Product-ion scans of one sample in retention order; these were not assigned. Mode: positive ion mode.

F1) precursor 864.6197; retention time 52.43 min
mz=184.0312 int=5
mz=520.6626 int=10
mz=521.5787 int=15
mz=522.6548 int=18
mz=539.6050 int=7
mz=540.6956 int=6
mz=679.6342 int=71
mz=684.7129 int=4
mz=719.7556 int=4
mz=733.6201 int=7
mz=806.1892 int=5
mz=806.8009 int=19
mz=846.7092 int=100
mz=847.7494 int=5

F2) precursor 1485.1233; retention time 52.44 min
mz=703.6885 int=37
mz=704.6735 int=43
mz=705.7000 int=13
mz=780.6948 int=51
mz=781.6981 int=71
mz=782.6652 int=26
mz=794.6415 int=4
mz=795.6974 int=8
mz=963.1692 int=4
mz=963.8018 int=49
mz=964.7496 int=100
mz=965.7134 int=42

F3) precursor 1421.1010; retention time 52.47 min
mz=703.6478 int=57
mz=717.8021 int=4
mz=718.6560 int=69
mz=732.7343 int=8
mz=901.6903 int=100

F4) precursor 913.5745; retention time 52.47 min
mz=95.0853 int=4
mz=109.1006 int=4
mz=145.1001 int=5
mz=171.1158 int=4
mz=184.0724 int=63
mz=185.0762 int=5
mz=199.1463 int=4
mz=201.1637 int=4
mz=213.1640 int=4
mz=215.1788 int=4
mz=285.2554 int=5
mz=295.2410 int=13
mz=313.2514 int=46
mz=329.2455 int=4
mz=341.3034 int=47
mz=351.2670 int=4
mz=369.2774 int=100
mz=387.2874 int=11
mz=582.4290 int=14
mz=627.5405 int=4
mz=653.5480 int=56
mz=765.4927 int=5

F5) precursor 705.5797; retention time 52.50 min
mz=184.0728 int=100
mz=185.0764 int=25
mz=186.0770 int=11

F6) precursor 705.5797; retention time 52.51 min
mz=184.0413 int=100
mz=185.0210 int=29
mz=186.0023 int=9
mz=686.6789 int=9
mz=687.6844 int=13

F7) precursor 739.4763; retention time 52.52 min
mz=184.0727 int=100
mz=185.0763 int=14
mz=311.2567 int=8
mz=312.2605 int=9
mz=340.3193 int=5
mz=598.4890 int=18
mz=647.4174 int=3

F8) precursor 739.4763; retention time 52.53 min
mz=184.0332 int=11
mz=597.7567 int=10
mz=598.6013 int=100
mz=599.2461 int=4
mz=647.5326 int=6
mz=722.6067 int=5

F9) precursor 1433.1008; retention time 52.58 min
mz=703.6796 int=60
mz=730.6516 int=74
mz=744.6339 int=7
mz=913.7219 int=100

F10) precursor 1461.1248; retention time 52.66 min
mz=703.7044 int=38
mz=704.7123 int=51
mz=705.7819 int=27
mz=717.7564 int=4
mz=730.6387 int=15
mz=731.7299 int=9
mz=756.6815 int=58
mz=757.6775 int=87
mz=758.6637 int=42
mz=770.7433 int=9
mz=771.8124 int=8
mz=939.7281 int=51
mz=940.7853 int=100
mz=941.7579 int=71
mz=1402.2008 int=4

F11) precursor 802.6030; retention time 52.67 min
mz=146.9812 int=52
mz=184.0726 int=33
mz=193.0365 int=12
mz=313.2727 int=6
mz=487.2206 int=3
mz=597.4857 int=15
mz=619.4675 int=100
mz=743.4592 int=17

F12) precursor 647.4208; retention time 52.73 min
mz=479.2334 int=7
mz=535.2957 int=54
mz=591.3581 int=100
mz=647.4202 int=90

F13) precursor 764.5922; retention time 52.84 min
mz=184.0462 int=42
mz=577.6466 int=5
mz=578.6713 int=6
mz=579.6412 int=35
mz=623.6163 int=100
mz=706.6562 int=17
mz=746.7878 int=3

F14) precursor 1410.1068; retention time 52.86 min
mz=703.6892 int=61
mz=704.7014 int=43
mz=705.7905 int=4
mz=706.6848 int=81
mz=707.6851 int=46
mz=717.7244 int=4
mz=718.7159 int=3
mz=720.6908 int=10
mz=721.7093 int=6
mz=889.7430 int=100
mz=890.7428 int=70

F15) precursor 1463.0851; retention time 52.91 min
mz=706.6848 int=90
mz=707.6769 int=38
mz=718.6447 int=5
mz=720.6851 int=13
mz=721.6760 int=6
mz=744.6615 int=6
mz=745.7805 int=3
mz=756.6882 int=100
mz=757.6976 int=51
mz=770.7145 int=15
mz=771.7208 int=7
mz=889.7069 int=7
mz=939.7639 int=6
mz=940.7985 int=4
mz=1403.2473 int=4
mz=1404.2743 int=6

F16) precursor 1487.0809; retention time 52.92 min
mz=706.6908 int=87
mz=707.6537 int=32
mz=708.6649 int=8
mz=720.6942 int=14
mz=721.7070 int=6
mz=730.7205 int=8
mz=731.7002 int=8
mz=744.6985 int=19
mz=756.7201 int=11
mz=757.6984 int=10
mz=758.7277 int=6
mz=780.7155 int=30
mz=781.7328 int=45
mz=782.7064 int=100
mz=783.6855 int=6
mz=784.7916 int=4
mz=794.6754 int=5
mz=795.7509 int=6
mz=796.7394 int=15
mz=889.8022 int=5
mz=965.7651 int=7
mz=1429.2772 int=7

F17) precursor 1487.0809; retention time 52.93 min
mz=703.7181 int=5
mz=704.7434 int=5
mz=706.6613 int=78
mz=707.6610 int=33
mz=720.6505 int=12
mz=721.7515 int=5
mz=730.6234 int=21
mz=731.6628 int=10
mz=756.6827 int=25
mz=757.7758 int=11
mz=780.6918 int=100
mz=781.6815 int=51
mz=782.6599 int=9
mz=783.7401 int=11
mz=794.6879 int=12
mz=795.6694 int=8
mz=889.7291 int=5
mz=963.8962 int=6
mz=965.7719 int=9
mz=966.7859 int=12
mz=1427.1924 int=5
mz=1428.2502 int=7

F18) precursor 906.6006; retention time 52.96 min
mz=310.1935 int=9
mz=355.1893 int=5
mz=357.3592 int=6
mz=364.2857 int=27
mz=429.1487 int=9
mz=577.6777 int=4
mz=609.6926 int=6
mz=639.6635 int=10
mz=640.7314 int=62
mz=650.6918 int=5
mz=651.7311 int=29
mz=720.5349 int=100
mz=721.6804 int=15
mz=736.4731 int=8
mz=846.7268 int=8
mz=848.8696 int=5
mz=860.4764 int=6
mz=870.8550 int=5
mz=871.8754 int=6
mz=874.8177 int=41
mz=888.8235 int=27
mz=889.8428 int=10

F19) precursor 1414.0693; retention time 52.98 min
mz=706.7204 int=84
mz=707.6865 int=100
mz=708.6583 int=29
mz=720.6915 int=11
mz=721.6837 int=17
mz=722.6959 int=5
mz=889.7084 int=4
mz=890.7733 int=7
mz=1354.2805 int=3

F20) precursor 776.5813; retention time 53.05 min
mz=184.1005 int=83
mz=591.6640 int=100
mz=635.6257 int=14
mz=758.7520 int=4

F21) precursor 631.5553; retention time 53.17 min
mz=163.0887 int=17
mz=175.1847 int=9
mz=189.2085 int=9
mz=215.1246 int=9
mz=267.3102 int=13
mz=268.3346 int=20
mz=269.3014 int=9
mz=271.2305 int=11
mz=272.2960 int=11
mz=289.2244 int=22
mz=290.2947 int=21
mz=328.3697 int=12
mz=341.4015 int=10
mz=342.4051 int=13
mz=345.3064 int=54
mz=346.2988 int=100
mz=347.2825 int=52
mz=556.7560 int=12
mz=557.7047 int=21
mz=575.5453 int=13
mz=595.6810 int=10
mz=613.6497 int=53

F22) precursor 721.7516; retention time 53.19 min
mz=184.0726 int=100
mz=185.0762 int=26
mz=186.0770 int=21
mz=198.0881 int=6

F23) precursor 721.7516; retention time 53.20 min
mz=184.0484 int=20
mz=185.0371 int=5
mz=186.0248 int=3
mz=336.2334 int=13
mz=337.2546 int=9
mz=354.3867 int=5
mz=368.4389 int=100
mz=385.3037 int=3
mz=386.3014 int=6
mz=406.4693 int=3
mz=703.6698 int=9

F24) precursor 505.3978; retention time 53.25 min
mz=298.3594 int=4
mz=418.4669 int=6
mz=431.3679 int=3
mz=445.5115 int=7
mz=447.5223 int=9
mz=449.3868 int=11
mz=459.5490 int=8
mz=460.6877 int=5
mz=469.5336 int=9
mz=473.5712 int=23
mz=474.6552 int=3
mz=475.5330 int=84
mz=477.4901 int=4
mz=487.5249 int=100
mz=488.5100 int=10
mz=496.9721 int=4

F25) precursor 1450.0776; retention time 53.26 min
mz=706.6229 int=92
mz=720.6754 int=12
mz=744.6519 int=100
mz=758.6728 int=14
mz=889.8250 int=4
mz=927.6903 int=7
mz=1391.2024 int=5

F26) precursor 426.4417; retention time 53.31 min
mz=408.4834 int=100
mz=409.3656 int=8

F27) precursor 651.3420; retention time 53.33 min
mz=277.3391 int=7
mz=295.2444 int=62
mz=321.9955 int=31
mz=594.4886 int=8
mz=595.4476 int=11
mz=632.7582 int=8
mz=634.2408 int=100

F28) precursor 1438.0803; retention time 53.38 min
mz=706.6251 int=92
mz=707.5708 int=12
mz=708.5854 int=3
mz=720.6750 int=14
mz=730.7043 int=8
mz=731.8945 int=14
mz=732.6693 int=100
mz=746.6901 int=14
mz=889.6729 int=6
mz=915.7665 int=6
mz=1379.2401 int=6

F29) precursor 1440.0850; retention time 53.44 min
mz=706.6532 int=76
mz=707.6550 int=86
mz=708.6415 int=27
mz=720.6787 int=12
mz=721.7000 int=13
mz=722.7825 int=4
mz=732.6812 int=78
mz=733.6708 int=100
mz=734.6467 int=32
mz=746.7015 int=12
mz=747.6832 int=16
mz=748.6738 int=5
mz=889.7472 int=4
mz=890.7345 int=5
mz=915.7954 int=4
mz=916.7717 int=7
mz=1380.2312 int=6
mz=1381.2948 int=7

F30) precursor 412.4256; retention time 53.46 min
mz=95.0851 int=4
mz=97.1009 int=3
mz=189.0140 int=5
mz=282.3149 int=6
mz=300.3252 int=44
mz=301.1397 int=33
mz=324.3616 int=10
mz=351.3631 int=4
mz=366.4083 int=100
mz=370.3665 int=28
mz=382.4022 int=4
mz=394.4035 int=58

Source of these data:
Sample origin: Homo sapiens
Acquired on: LTQ Orbitrap Velos
Treatment: icMERS-CoV infection
Material: primary lung fibroblasts
Method: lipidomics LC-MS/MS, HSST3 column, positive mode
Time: 36 h
Title: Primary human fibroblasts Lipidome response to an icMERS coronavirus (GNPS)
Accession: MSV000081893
